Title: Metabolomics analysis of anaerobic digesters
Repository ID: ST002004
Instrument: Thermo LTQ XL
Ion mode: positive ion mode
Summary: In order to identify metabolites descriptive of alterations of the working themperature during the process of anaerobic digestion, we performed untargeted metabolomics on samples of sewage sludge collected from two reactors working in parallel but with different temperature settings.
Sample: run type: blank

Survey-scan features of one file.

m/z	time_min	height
286.089	11.86	1.2e4
204.015	11.86	8.3e3
281.189	11.86	7.7e3
255.600	11.86	7.0e3
64.015	11.87	2.9e5
288.117	11.87	4.1e4
279.159	11.87	1.9e4
214.083	11.87	1.5e4
327.070	11.87	1.2e4
66.149	11.87	1.1e4
567.328	11.87	1.0e4
372.347	11.87	1.0e4
459.136	11.87	8.2e3
611.171	11.89	1.9e4
609.677	11.89	1.8e4
467.620	11.89	1.1e4
480.279	11.89	9.9e3
81.988	11.90	4.9e4
370.295	11.90	1.5e4
80.993	11.90	1.4e4
117.113	11.90	1.0e4
406.201	11.92	6.6e3
222.152	11.95	1.2e4
270.093	11.96	1.5e4
286.123	11.98	3.9e4
324.055	11.98	8.4e3
274.274	11.98	5.9e3
123.091	11.99	2.2e5
362.025	11.99	1.7e4
100.112	11.99	1.0e4
194.117	11.99	7.1e3
64.015	12.01	3.2e5
138.938	12.01	4.3e4
467.124	12.01	1.9e4
306.264	12.01	1.2e4
243.287	12.01	1.1e4
94.929	12.01	6.8e3
609.175	12.02	1.0e5
56.049	12.02	7.5e3
354.940	12.02	7.3e3
241.049	12.02	6.3e3
224.185	12.02	5.9e3
104.107	12.04	2.1e4
328.063	12.04	1.4e4
305.087	12.05	1.9e4
286.090	12.05	1.3e4
193.141	12.05	8.2e3
254.157	12.07	7.6e3
98.000	12.07	6.2e3
466.622	12.08	2.4e4
507.328	12.08	1.0e4
83.060	12.08	8.1e3
195.122	12.08	7.5e3
268.097	12.10	4.6e4
286.183	12.10	1.3e4
194.604	12.10	8.8e3
268.095	12.11	2.3e4
553.207	12.11	1.7e4
287.122	12.11	1.4e4
286.137	12.11	1.1e4
287.108	12.11	8.8e3
345.170	12.13	4.0e4
286.098	12.13	2.7e4
305.087	12.13	1.5e4
201.026	12.13	1.4e4
455.347	12.13	1.2e4
117.113	12.13	1.1e4
286.128	12.14	2.8e4
286.044	12.14	1.3e4
234.916	12.14	1.1e4
164.099	12.14	1.0e4
288.121	12.14	1.0e4
79.991	12.14	8.7e3
286.108	12.16	1.1e5
286.120	12.16	9.2e4
288.117	12.16	4.5e4
324.076	12.16	3.1e4
222.151	12.16	1.6e4
321.130	12.16	8.5e3
123.091	12.17	3.2e5
81.987	12.17	7.1e4
324.061	12.17	3.3e4
286.138	12.17	1.6e4
204.015	12.17	1.2e4
105.042	12.17	1.2e4
60.057	12.17	8.3e3
59.053	12.17	6.1e3
286.106	12.19	6.2e4
164.079	12.20	1.5e4
114.892	12.20	9.7e3
146.099	12.22	9.8e3
241.049	12.22	9.6e3
328.064	12.22	7.5e3
269.099	12.25	1.2e4
382.027	12.25	7.7e3
64.015	12.26	2.8e5
167.110	12.26	9.7e3
267.171	12.26	7.4e3
212.086	12.27	3.1e4
309.099	12.27	2.3e4
286.129	12.27	2.0e4
502.373	12.27	1.4e4
266.156	12.27	9.6e3
234.917	12.27	7.9e3
286.094	12.29	1.8e4
309.095	12.29	1.1e4
609.676	12.29	1.1e4
270.094	12.29	1.0e4
204.141	12.30	2.7e4
370.295	12.30	1.1e4
286.121	12.32	5.6e4
178.125	12.32	4.6e4
324.079	12.32	1.6e4
164.125	12.32	8.2e3
61.047	12.33	8.5e3
324.043	12.33	6.5e3
81.987	12.35	6.1e4
112.896	12.35	2.6e4
147.096	12.35	5.9e3
268.103	12.36	3.8e4
610.177	12.36	2.2e4
480.279	12.36	8.0e3
228.744	12.36	6.9e3
158.984	12.36	6.9e3
118.086	12.38	4.8e4
328.064	12.38	6.9e3
324.061	12.39	1.8e4
263.178	12.39	8.8e3
130.058	12.39	7.5e3
164.126	12.39	7.1e3
112.895	12.41	2.9e4
155.154	12.41	7.5e3
467.123	12.42	1.5e4
382.028	12.42	6.5e3
77.004	12.44	1.0e4
98.975	12.44	9.8e3
290.106	12.44	6.5e3
256.964	12.47	9.5e3
286.084	12.47	8.2e3
268.098	12.48	3.8e4
151.096	12.48	1.2e4
60.057	12.48	7.4e3
164.113	12.50	5.6e4
164.106	12.50	4.6e4
286.122	12.50	4.6e4
289.109	12.50	1.1e4
255.600	12.50	7.6e3
268.084	12.50	7.1e3
365.157	12.50	6.2e3
286.108	12.51	5.9e4
199.180	12.51	8.9e3
321.131	12.51	7.0e3
94.929	12.51	5.7e3
178.125	12.53	4.9e4
306.263	12.53	1.2e4
182.031	12.53	8.6e3
200.025	12.54	1.1e4
64.015	12.56	2.5e5
74.096	12.56	1.7e5
269.101	12.56	1.4e4
610.178	12.56	1.2e4
243.287	12.56	1.0e4
267.172	12.57	8.1e3
83.060	12.57	8.1e3
144.982	12.57	8.0e3
198.950	12.57	6.8e3
124.086	12.59	1.2e4
354.941	12.59	9.4e3
274.274	12.59	7.8e3
286.129	12.60	2.3e4
146.093	12.60	1.9e4
593.201	12.60	1.3e4
204.015	12.60	9.8e3
208.133	12.60	7.9e3
567.328	12.62	1.2e4
61.047	12.62	9.4e3
467.622	12.62	8.6e3
326.067	12.63	7.6e4
324.062	12.63	2.6e4
278.955	12.63	8.7e3
263.178	12.63	8.4e3
325.072	12.65	1.1e5
286.122	12.65	3.9e4
79.991	12.65	1.3e4
114.893	12.65	6.7e3
288.117	12.66	2.6e4
553.207	12.66	1.0e4
326.066	12.68	7.9e4
306.263	12.68	8.3e3
77.004	12.68	7.7e3
277.104	12.68	6.4e3
165.109	12.69	2.4e5
286.138	12.69	9.2e3
287.121	12.69	8.8e3
60.057	12.69	7.9e3
109.076	12.72	6.0e3
88.075	12.74	1.4e5
207.159	12.74	1.0e4
321.130	12.74	1.0e4
212.086	12.75	2.8e4
164.098	12.75	1.1e4
326.067	12.77	7.2e4
268.097	12.77	3.6e4
112.895	12.77	2.9e4
164.120	12.77	1.5e4
286.089	12.77	1.2e4
611.172	12.77	9.2e3
193.144	12.77	7.9e3
450.219	12.78	8.1e3
525.868	12.78	6.8e3
222.151	12.80	1.6e4
286.044	12.80	1.1e4
463.302	12.80	9.9e3
243.287	12.80	8.8e3
284.084	12.80	6.9e3
164.106	12.81	6.3e4
364.091	12.81	5.1e4
241.049	12.81	1.1e4
117.113	12.81	9.7e3
270.094	12.81	9.2e3
180.104	12.81	5.5e3
164.100	12.83	1.4e4
286.183	12.83	8.2e3
64.015	12.84	2.0e5
166.112	12.84	1.2e4
269.100	12.84	1.2e4
167.110	12.84	1.0e4
237.978	12.84	8.3e3
391.224	12.84	7.5e3
324.078	12.85	1.4e4
324.058	12.87	9.2e3
178.125	12.88	4.8e4
286.099	12.88	1.4e4
241.528	12.88	9.3e3
553.208	12.88	9.0e3
100.112	12.88	7.2e3
281.188	12.88	5.3e3
81.987	12.90	5.5e4
164.140	12.90	1.5e4
306.263	12.90	8.8e3
324.062	12.91	1.9e4
158.984	12.91	8.5e3
467.122	12.91	7.4e3
105.042	12.93	7.4e3
247.209	12.93	6.1e3
222.152	12.94	1.4e4
524.304	12.94	7.4e3
165.109	12.96	2.6e5
192.141	12.96	1.2e5
326.067	12.96	6.1e4
286.107	12.96	4.3e4
288.117	12.96	2.8e4
466.623	12.96	1.5e4
104.107	12.96	1.5e4
195.122	12.96	7.7e3
525.868	12.96	6.9e3
77.071	12.97	1.8e4
109.075	12.97	6.7e3
164.140	12.99	1.7e4
79.990	12.99	1.5e4
571.218	12.99	1.1e4
158.985	12.99	1.1e4
436.253	12.99	9.6e3
224.128	13.00	1.5e4
309.098	13.00	1.3e4
164.093	13.00	8.8e3
61.047	13.00	8.3e3
194.598	13.00	7.6e3
83.060	13.02	1.2e4
193.141	13.02	7.8e3
165.109	13.03	3.0e5
164.106	13.03	6.2e4
114.892	13.03	1.0e4
104.107	13.03	1.0e4
278.955	13.03	9.0e3
358.367	13.03	8.8e3
288.117	13.05	3.1e4
402.046	13.05	2.3e4
164.125	13.06	1.1e4
285.973	13.06	9.2e3
155.154	13.08	8.9e3
130.058	13.08	6.6e3
146.094	13.09	1.9e4
269.099	13.09	7.2e3
174.886	13.09	5.6e3
74.096	13.11	1.7e5
502.372	13.11	9.8e3
391.224	13.11	9.2e3
241.528	13.12	9.3e3
96.921	13.12	6.3e3
165.109	13.14	3.0e5
286.108	13.14	3.5e4
399.999	13.14	1.4e4
391.284	13.14	1.4e4
286.128	13.14	1.3e4
302.305	13.14	1.1e4
77.004	13.14	9.3e3
370.331	13.14	9.2e3
98.975	13.14	9.2e3
217.049	13.14	8.3e3
286.094	13.14	8.3e3
139.988	13.14	5.5e3
286.106	13.15	4.8e4
268.097	13.15	3.4e4
324.076	13.15	1.7e4
164.099	13.15	1.6e4
144.981	13.15	1.0e4
406.203	13.15	7.5e3
158.986	13.15	7.2e3
88.075	13.17	1.4e5
178.125	13.17	4.9e4
83.060	13.17	1.2e4
267.172	13.17	8.8e3
182.031	13.18	5.5e3
458.636	13.20	5.5e3
268.103	13.21	3.2e4
124.095	13.21	1.3e4
164.140	13.23	1.5e4
164.079	13.23	1.4e4
164.120	13.23	1.4e4
77.004	13.23	6.6e3
411.320	13.23	6.3e3
324.060	13.24	8.6e3
321.130	13.24	8.2e3
146.093	13.26	2.2e4
163.132	13.26	1.1e4
198.950	13.26	9.3e3
165.109	13.27	3.4e5
241.529	13.27	8.7e3
324.061	13.29	1.4e4
60.045	13.29	7.7e3
269.099	13.32	9.5e3
150.094	13.33	1.9e4
124.087	13.33	1.0e4
120.966	13.35	3.0e4
124.086	13.36	1.3e4
463.302	13.36	9.8e3
524.305	13.38	9.0e3
166.116	13.38	9.0e3
288.117	13.39	2.0e4
325.072	13.41	5.6e4
286.108	13.41	2.5e4
150.094	13.41	2.1e4
83.060	13.41	1.0e4
309.098	13.41	9.9e3
286.120	13.42	3.2e4
164.171	13.42	2.7e4
131.162	13.42	1.3e4
158.996	13.44	7.8e4
124.095	13.44	1.5e4
207.158	13.44	1.2e4
436.253	13.44	9.6e3
59.073	13.44	9.5e3
77.004	13.44	8.3e3
60.045	13.44	7.5e3
214.084	13.45	6.6e3
112.895	13.47	3.5e4
166.106	13.48	2.3e5
306.263	13.48	1.0e4
277.104	13.48	7.7e3
479.276	13.49	4.0e4
164.049	13.49	2.7e4
268.098	13.49	2.4e4
243.287	13.49	1.1e4
164.126	13.49	1.1e4
193.145	13.49	7.7e3
158.012	13.51	2.4e5
268.096	13.51	3.2e4
240.999	13.51	1.2e4
105.042	13.51	1.1e4
193.142	13.51	9.2e3
263.178	13.51	9.2e3
194.597	13.51	7.8e3
200.018	13.52	4.1e4
200.028	13.52	3.9e4
98.975	13.52	3.6e4
241.528	13.52	3.4e4
262.041	13.52	1.4e4
200.013	13.52	1.3e4
202.027	13.54	2.0e4
290.512	13.54	1.4e4
282.013	13.54	1.1e4
163.132	13.54	8.7e3
270.094	13.54	7.9e3
298.994	13.55	2.1e4
219.036	13.55	1.9e4
232.928	13.55	7.8e3
164.106	13.57	8.8e4
164.115	13.57	3.7e4
183.047	13.57	3.5e4
305.087	13.57	2.0e4
177.006	13.57	1.5e4
207.488	13.57	1.3e4
228.493	13.57	1.0e4
159.015	13.57	8.7e3
284.084	13.57	8.3e3
325.072	13.58	3.4e4
237.978	13.58	2.8e4
164.140	13.58	1.7e4
164.079	13.58	1.6e4
